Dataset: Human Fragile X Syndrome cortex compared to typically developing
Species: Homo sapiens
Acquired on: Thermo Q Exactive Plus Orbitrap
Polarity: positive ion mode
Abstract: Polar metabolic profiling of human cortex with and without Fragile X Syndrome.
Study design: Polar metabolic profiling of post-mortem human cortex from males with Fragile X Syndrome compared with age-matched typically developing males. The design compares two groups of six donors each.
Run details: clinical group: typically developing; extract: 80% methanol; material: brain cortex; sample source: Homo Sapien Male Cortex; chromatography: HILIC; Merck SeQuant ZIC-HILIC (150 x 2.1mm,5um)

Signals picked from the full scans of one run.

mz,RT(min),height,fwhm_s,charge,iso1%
87.045,11.90,9.9e5,6,-,-
161.128,11.92,4.5e6,26,-,-
113.108,12.29,2.4e6,142,-,-
147.113,12.29,1.7e6,6,-,-
131.086,12.46,6.5e5,250,-,-
88.076,12.48,3.4e6,150,-,-
119.086,12.48,7.9e5,122,-,-
84.081,12.51,6.3e6,9,-,-
147.113,12.53,2.3e7,9,-,-
232.165,12.56,1.1e7,22,1,11
147.113,12.63,2.8e7,12,1,0
322.077,12.63,2.7e6,17,1,12
246.181,12.63,1.9e6,20,1,14
148.116,12.63,1.8e6,22,1,7
129.102,12.63,1.4e6,22,1,6
358.200,12.63,7.8e5,20,1,17
130.086,12.65,1.7e7,22,1,7
84.081,12.65,8.6e6,17,1,6
344.058,12.65,8.6e5,20,1,11
191.103,12.68,8.7e5,20,1,9
169.095,12.70,9.8e5,28,-,-
118.086,12.73,6.9e6,16,-,-
137.071,12.73,2.7e6,9,-,-
113.108,12.73,2.5e6,26,-,-
119.086,12.90,6.9e5,7,-,-
123.055,12.92,2.5e6,83,-,-
157.079,12.92,1.7e6,22,-,-
137.071,12.99,4.7e6,23,1,7
171.149,13.04,4.1e6,441,-,-
113.108,13.04,2.6e6,23,-,-
175.119,13.11,7.2e7,12,-,-
119.086,13.11,7.8e5,36,-,-
175.119,13.21,8.4e7,6,1,7
219.109,13.23,1.2e6,20,1,8
116.071,13.23,1.1e6,39,1,7
130.098,13.23,1.0e6,28,1,8
386.206,13.23,8.2e5,19,1,14
158.092,13.26,1.4e6,28,1,8
197.101,13.26,9.3e5,23,-,-
176.116,13.28,1.2e6,29,1,9
175.113,13.28,6.7e5,23,-,-
88.076,13.31,3.9e6,63,-,-
118.086,13.33,7.1e6,39,-,-
113.108,13.33,2.6e6,16,-,-
260.172,13.33,9.2e5,28,1,15
122.076,13.33,8.7e5,23,-,-
118.086,13.50,7.2e6,7,-,-
74.097,13.50,4.9e6,212,-,-
113.108,13.50,2.7e6,36,-,-
119.086,13.65,6.9e5,12,-,-
118.086,13.67,7.3e6,18,-,-
189.135,13.74,8.3e5,22,-,-
74.097,13.77,4.7e6,19,-,-
119.086,13.91,7.3e5,13,-,-
118.086,13.96,6.6e6,12,-,-
74.097,14.08,4.7e6,19,-,-
88.076,14.23,3.9e6,25,-,-
119.086,14.23,7.2e5,18,-,-
74.097,14.43,4.9e6,13,-,-
113.108,14.43,2.8e6,69,-,-
88.076,14.45,4.1e6,28,-,-
74.097,14.67,4.8e6,22,-,-
132.077,14.84,6.5e5,6,-,-
88.076,14.86,4.1e6,44,-,-
123.055,14.94,2.1e6,69,-,-
118.086,15.06,7.5e6,69,-,-
74.097,15.20,5.0e6,37,-,-
113.108,15.20,2.7e6,12,-,-
123.055,15.30,2.1e6,12,-,-
132.077,15.30,1.2e6,6,-,-
88.076,15.38,3.9e6,7,-,-
113.108,15.40,2.7e6,7,-,-
123.055,15.40,2.2e6,7,-,-
119.086,15.42,8.0e5,64,-,-
74.097,15.52,4.9e6,19,-,-
171.149,15.69,4.0e6,10,-,-
123.055,15.69,2.2e6,15,-,-
119.086,15.69,8.3e5,48,-,-
88.076,15.81,4.2e6,23,-,-
123.055,15.81,2.2e6,28,-,-
113.108,15.84,2.7e6,42,-,-
132.077,15.86,7.3e5,9,-,-
74.097,15.89,4.9e6,25,-,-
88.076,16.06,4.1e6,25,-,-
74.097,16.13,4.4e6,6,-,-
123.055,16.25,2.1e6,10,-,-
